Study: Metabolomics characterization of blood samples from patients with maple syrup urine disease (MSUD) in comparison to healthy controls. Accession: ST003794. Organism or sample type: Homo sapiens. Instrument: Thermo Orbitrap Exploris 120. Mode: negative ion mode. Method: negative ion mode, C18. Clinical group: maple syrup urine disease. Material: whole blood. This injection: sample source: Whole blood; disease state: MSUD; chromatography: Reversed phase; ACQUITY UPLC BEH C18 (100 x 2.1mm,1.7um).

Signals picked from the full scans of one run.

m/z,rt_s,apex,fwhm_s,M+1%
89.0244,34,2.9e7,2,4
141.0169,34,2.4e7,4,-
269.0878,34,2.2e7,4,10
297.1192,34,6.4e6,3,12
127.0013,34,5.9e6,4,-
142.9752,34,5.4e6,7,-
158.9890,34,1.9e6,4,-
118.9695,34,1.1e6,2,-
336.9711,34,1.0e6,5,9
302.9080,34,9.1e5,4,-
223.0200,34,8.9e5,6,-
229.0694,34,8.8e5,2,-
87.0088,34,1.7e6,5,5
264.9520,34,1.7e6,5,5
100.9336,34,1.4e6,5,-
277.0737,34,9.8e5,6,12
238.9940,34,9.6e5,5,9
116.9725,35,2.8e6,1,-
92.9280,35,2.0e6,1,-
310.1508,35,2.0e6,3,12
108.9020,35,2.7e6,3,-
94.9250,35,1.3e6,3,-
385.9569,35,1.0e6,4,-
89.0244,35,2.6e7,1,-
130.0874,35,1.0e7,2,-
117.0557,35,1.0e7,3,-
348.0009,35,2.7e6,7,11
96.9696,35,1.8e6,3,-
195.0510,35,1.4e6,5,8
88.0404,35,8.7e5,4,-
80.9168,35,9.6e5,14,-
228.0644,36,2.6e6,4,-
212.0904,36,2.1e6,4,8
204.0199,36,1.2e6,4,7
115.0401,36,1.1e6,1,-
188.0459,36,9.4e5,4,-
89.0244,36,2.1e7,3,-
130.0873,36,1.3e7,3,7
116.9725,36,2.2e6,3,-
367.1053,38,1.3e6,4,13
116.0717,39,1.7e6,3,-
117.0557,39,8.0e6,1,-
180.0666,39,2.3e6,1,9
116.9286,39,1.3e6,2,-
126.9647,39,8.8e5,3,-
115.0401,40,1.2e6,5,-
117.0557,40,7.3e6,2,-
116.9286,40,2.7e6,1,-
100.9336,41,1.2e6,3,-
131.0907,41,9.4e5,2,3
160.9355,41,1.7e6,8,-
134.8947,41,1.7e6,3,-
126.9647,41,8.4e5,2,-
235.9736,42,5.9e6,4,-
145.9630,42,2.8e6,1,-
116.9285,43,4.2e6,1,-
134.8947,43,1.2e6,1,-
235.9736,43,6.2e6,1,-
234.9758,43,4.7e6,16,-
216.8538,43,1.1e6,3,-
177.9682,44,8.7e5,2,-
145.9630,44,2.8e6,4,-
134.8947,44,9.6e5,1,-
235.9736,44,6.4e6,4,-
177.9682,44,9.6e5,1,-
216.8538,45,1.1e6,3,-
177.9682,46,9.3e5,2,-
126.9647,47,8.5e5,4,-
116.9285,47,3.7e6,2,-
130.0874,48,1.2e6,4,-
216.8538,48,8.7e5,5,1
160.9355,48,1.3e6,22,-
201.0255,48,8.8e5,12,-
235.9736,49,6.3e6,2,-
126.9647,49,8.3e5,1,-
116.9285,49,3.6e6,2,-
177.9682,50,9.4e5,3,-
235.9736,51,6.4e6,3,-
116.9285,51,3.4e6,3,-
126.9647,52,8.6e5,1,-
130.0874,52,8.6e5,2,-
177.9682,54,9.9e5,4,-
235.9736,54,6.5e6,3,-
116.9286,54,3.3e6,1,-
145.9630,54,2.7e6,2,-
130.0874,54,1.1e6,1,-
126.9647,54,8.7e5,3,-
235.9736,56,6.6e6,2,-
116.9285,56,3.4e6,3,-
130.0874,57,1.4e6,2,-
177.9682,57,9.4e5,2,-
145.9630,57,2.7e6,1,-
126.9646,57,8.6e5,1,-
235.9736,58,6.9e6,1,1
116.9285,58,3.5e6,4,-
158.9391,58,1.0e6,32,-
116.9286,58,3.5e6,2,-
130.0874,58,1.9e6,8,6
177.9682,58,1.0e6,2,-
235.9736,59,6.5e6,2,-
145.9630,60,2.7e6,5,-
235.9736,61,6.5e6,3,-
177.9682,61,9.5e5,2,-
177.9682,63,9.5e5,2,-
235.9736,64,6.7e6,1,-
145.9630,66,2.7e6,5,-
235.9736,66,6.5e6,2,-
177.9682,66,1.0e6,2,-
126.9646,66,8.3e5,1,-
116.9286,67,2.9e6,1,-
126.9647,67,8.3e5,3,-
145.9630,68,2.7e6,2,-
177.9682,70,1.1e6,4,-
116.9285,70,2.9e6,5,-
126.9647,71,8.4e5,5,-
235.9736,72,6.8e6,4,-
177.9682,74,1.0e6,3,-
116.9285,75,2.8e6,3,-
177.9682,75,1.0e6,2,-
235.9736,75,6.6e6,2,-
126.9646,76,8.3e5,2,-
116.9285,77,2.9e6,2,-
126.9646,78,8.3e5,2,-
145.9630,78,2.6e6,6,-
126.9646,79,8.3e5,1,-
116.9285,80,2.8e6,3,-
177.9682,80,1.1e6,5,-
126.9646,81,8.2e5,1,-
116.9286,81,2.6e6,2,-
145.9630,84,2.6e6,1,-
235.9736,85,6.8e6,2,-
145.9630,86,2.7e6,2,-
116.9285,87,2.6e6,1,-
116.9286,88,2.4e6,2,-
126.9647,88,8.6e5,8,-
235.9736,89,7.1e6,4,-
145.9630,89,2.7e6,2,-
177.9682,89,1.1e6,4,-
159.9392,91,1.5e6,4,-
145.9630,92,2.7e6,4,-
235.9736,92,7.2e6,8,6
234.9758,92,5.1e6,51,-
236.9713,92,2.0e6,67,6
177.9682,92,1.1e6,2,-
221.9580,92,9.5e5,59,7
116.9285,93,2.3e6,3,-
129.0557,93,1.5e6,2,-
129.0557,94,2.6e6,1,-
204.9425,94,1.2e6,5,-
161.9356,95,1.2e6,8,-
129.0557,95,8.5e6,1,-
145.9630,95,2.6e6,1,-
159.9392,95,2.6e6,5,-
100.9336,95,1.5e6,3,-
131.0714,95,8.4e5,1,8
160.9355,96,9.4e6,9,-
158.9392,96,1.3e6,3,3
159.9392,96,2.4e6,1,-
129.0556,97,2.1e7,1,-
164.0717,97,8.9e6,1,10
145.9630,97,2.7e6,6,-
204.9812,97,3.1e6,2,7
359.1249,97,1.7e6,1,20
130.9442,98,1.4e6,4,-
182.0459,98,9.1e5,2,10
129.0556,98,4.7e7,2,7
188.9863,98,1.3e6,3,-
203.0825,99,8.6e6,2,12
188.9863,99,2.5e6,1,7
126.9647,99,8.3e5,6,-
116.9285,99,1.6e6,2,-
235.9736,100,4.3e6,2,-
158.9391,100,1.2e6,4,-
100.9336,100,2.3e6,4,-
172.9914,100,2.7e6,2,7
130.9442,101,2.3e6,3,-
141.0169,101,9.4e5,6,-
235.9736,101,4.1e6,1,-
159.9392,101,3.0e6,5,2
218.9969,101,9.9e5,2,7
203.9461,101,1.2e6,3,-
178.0509,102,8.9e5,1,-
224.0618,102,2.0e6,3,20
171.1027,102,9.6e5,5,11
145.9630,102,2.6e6,5,-
116.9285,102,1.6e6,1,-
174.9512,103,9.1e5,2,-
159.9392,103,3.3e6,4,1
116.9285,104,1.7e6,3,-
187.0070,104,2.1e7,2,8
80.9168,104,8.2e5,5,-
158.9392,105,2.2e6,7,3
168.9894,105,1.3e6,3,-
141.0169,105,1.0e6,5,-
213.0153,105,8.7e5,3,9
208.0615,105,1.2e6,2,11
100.9336,105,5.0e6,1,-
239.0925,106,9.1e5,2,14
160.9355,106,1.3e7,22,-
100.9336,106,5.4e6,2,-
130.9442,107,5.0e6,1,1
161.9356,107,1.5e6,3,-
116.9285,107,1.6e6,2,-
203.9461,107,1.4e6,6,-
105.0172,107,1.1e6,6,-
242.1762,108,1.6e6,2,16
174.9511,108,1.4e6,5,-
240.9788,108,6.7e6,2,8
313.1195,108,1.3e6,3,17
159.9392,108,3.2e6,4,-
116.9285,108,1.6e6,4,-
203.9461,108,1.4e6,5,-
161.9356,108,1.4e6,14,-
144.0455,108,1.1e6,2,11
204.9424,109,3.0e6,20,-
100.9337,109,6.5e6,2,-
115.9207,109,1.2e6,8,-
145.9630,111,2.6e6,1,-
115.9207,111,1.4e6,2,-
227.1289,111,1.2e6,2,12
159.9392,112,2.8e6,4,-
367.1584,112,2.6e6,2,19
116.9285,112,1.4e6,14,-
162.0561,112,1.1e6,2,10
145.9630,113,2.7e6,4,-
130.9442,114,7.3e6,5,-
369.1741,114,1.5e6,2,18
230.8694,114,2.2e6,5,-
100.9336,114,8.6e6,6,-
241.0722,115,1.0e6,3,27
285.2072,115,9.3e6,2,16
115.9207,115,1.7e6,5,-
131.9443,115,9.7e5,5,-
145.9630,115,2.8e6,5,-
192.0666,116,1.3e6,2,11
130.9442,116,7.7e6,1,-
159.9392,116,2.5e6,4,-
174.9511,116,2.1e6,11,-
248.0800,116,6.0e6,3,25
200.8589,116,5.1e6,13,-
192.0667,116,1.1e6,1,13
497.1675,117,3.1e6,4,29
230.8694,117,2.6e6,5,-
161.9136,117,1.0e6,4,-
239.0597,117,9.1e5,2,6
201.8590,118,1.2e6,13,-
244.8972,118,1.3e6,15,-
510.9534,119,1.9e6,11,42
311.2229,119,1.6e6,5,20
100.9336,119,9.1e6,3,-
130.9443,120,8.2e6,1,-
243.8993,120,2.8e6,15,-
159.9392,120,2.1e6,5,-
174.9511,120,1.8e6,2,-
130.9442,120,8.6e6,1,-
245.8948,120,1.1e6,14,-
161.9136,120,9.9e5,4,-
115.9207,121,1.9e6,5,-
158.9391,121,3.6e6,23,-
174.9511,121,1.7e6,6,-
313.2386,122,3.0e6,3,19
267.1140,122,1.2e6,3,16
130.9442,122,9.6e6,5,-
105.0172,122,2.2e6,16,-
445.1998,122,1.8e6,2,23
101.9338,122,1.2e6,17,7
115.9207,122,1.9e6,9,-
131.9443,122,1.2e6,8,8
271.2279,123,1.4e7,3,19
100.9336,123,1.0e7,4,-
315.2349,123,1.5e6,3,18
473.2182,123,5.2e6,5,29
459.2026,123,1.2e6,5,29
100.9336,124,1.0e7,1,-
141.0169,124,1.8e6,16,-
100.9337,124,9.0e6,1,-
160.9355,124,4.5e6,6,-
104.0208,124,1.2e6,35,-
101.9338,125,1.1e6,7,-
265.1479,125,4.4e6,2,13
269.2123,125,1.6e6,7,17
80.9168,125,8.2e5,2,-
297.1530,125,1.1e7,4,17
105.0172,125,2.3e6,18,-
145.9630,126,2.7e6,2,-
100.9336,126,8.5e6,2,-
130.9442,126,7.5e6,2,-
235.9737,127,2.0e6,25,-
141.0169,127,1.9e6,4,-
217.8782,127,9.5e5,15,-
341.1792,127,9.0e5,4,21
145.9630,128,2.9e6,2,-
311.1686,128,3.3e7,4,18
100.9336,128,6.8e6,1,-
130.9442,128,6.2e6,13,-
309.1743,129,1.2e6,3,15
279.1636,129,1.0e6,3,15
297.2436,129,2.7e6,11,19
145.9630,129,2.5e6,2,-
295.2280,129,1.3e6,9,-
299.2592,130,4.9e6,4,18
141.0169,130,2.1e6,2,-
199.1703,130,7.3e6,3,13
80.9168,130,8.1e5,3,-
141.0169,131,2.2e6,1,-
325.1843,131,3.4e7,4,19
225.1860,132,9.3e5,4,19
293.1793,132,3.5e6,2,15
141.0169,132,2.2e6,1,-
158.9391,132,1.5e6,3,-
323.1899,132,1.0e6,2,18
146.9660,133,1.0e6,11,-
646.1886,133,9.1e5,4,44
674.1834,133,4.2e6,4,42
145.9630,133,2.7e6,3,-
89.0244,134,8.4e5,2,-
141.0169,134,2.3e6,1,-
301.2174,134,1.2e7,3,21
339.1998,135,2.0e7,4,20
500.2784,135,2.4e6,3,24
271.2279,135,1.9e6,4,18
838.5604,135,9.9e5,18,52
279.2330,135,8.2e5,3,-
160.9355,135,1.1e6,3,-
141.0169,135,2.5e6,2,-
89.0244,135,9.3e5,2,-
145.9630,136,2.8e6,2,-
80.9168,136,8.9e5,4,-
307.1950,136,2.6e6,2,16
158.9391,136,1.1e6,2,-
578.3465,136,4.1e6,2,28
337.2056,136,1.7e6,3,19
695.3119,137,8.4e6,3,39
698.2867,137,2.8e6,3,34
767.2424,137,2.3e6,3,51
277.2173,137,1.5e7,4,20
681.2964,137,2.2e6,3,36
476.2784,137,1.4e6,3,29
327.2330,137,1.0e7,3,24
417.2106,137,1.3e6,4,25
158.9391,137,1.2e6,5,-
89.0244,137,9.0e5,1,-
391.2886,138,3.3e6,39,21
141.0169,138,2.5e6,2,-
381.2317,139,1.1e6,3,19
89.0244,139,9.9e5,3,-
227.2016,140,9.5e6,1,19
145.9630,140,2.8e6,3,-
126.9646,140,9.3e5,41,-
78.9189,140,8.7e5,36,-
303.2329,140,5.8e7,3,22
868.6074,140,2.6e6,16,56
409.2574,140,1.9e6,3,23
408.2611,140,9.7e5,3,13
351.2211,141,1.6e6,3,17
329.2487,141,5.1e6,4,23
253.2173,142,2.0e7,4,18
158.9391,142,9.4e5,2,-
89.0244,142,1.1e6,2,-
158.9391,143,1.2e6,4,-
540.3308,143,4.0e6,3,27
279.2328,143,1.6e8,3,19
554.3463,143,1.9e7,3,31
385.2575,143,2.3e6,4,20
559.4733,143,1.8e6,2,41
384.2612,143,1.1e6,4,12
452.2784,144,5.4e6,3,22
361.2360,144,1.2e6,4,25
89.0244,144,1.2e6,2,6
395.2473,144,8.6e5,4,-
580.3622,144,2.2e6,3,29
478.2940,144,2.9e6,3,25
145.9630,145,2.9e6,7,-
299.2593,145,1.3e6,4,19
80.9168,145,8.3e5,2,-
305.2487,146,6.3e6,4,22
241.2173,146,2.1e6,3,16
267.2330,147,1.4e6,4,20
89.0244,147,1.1e6,6,-
436.2834,147,2.3e6,3,25
524.2995,147,2.2e6,4,26
80.9168,148,8.2e5,2,-
331.2644,148,4.6e6,3,23
733.5504,148,2.1e6,8,44
759.5658,148,1.6e6,9,50
130.9442,152,3.7e6,1,-
415.3066,152,1.3e6,4,26
511.4733,152,8.8e6,2,33
100.9336,152,4.8e6,14,-
141.0169,152,3.9e6,8,-
145.9630,152,3.0e6,5,-
766.5393,152,2.2e6,13,46
317.2506,152,1.5e6,5,22
301.2385,152,1.2e6,4,-
255.2327,152,4.4e8,4,17
337.2362,152,5.3e6,4,22
361.2575,152,1.5e6,6,19
158.9391,152,1.1e6,11,-
130.9442,152,3.7e6,2,-
593.4790,152,1.3e6,6,39
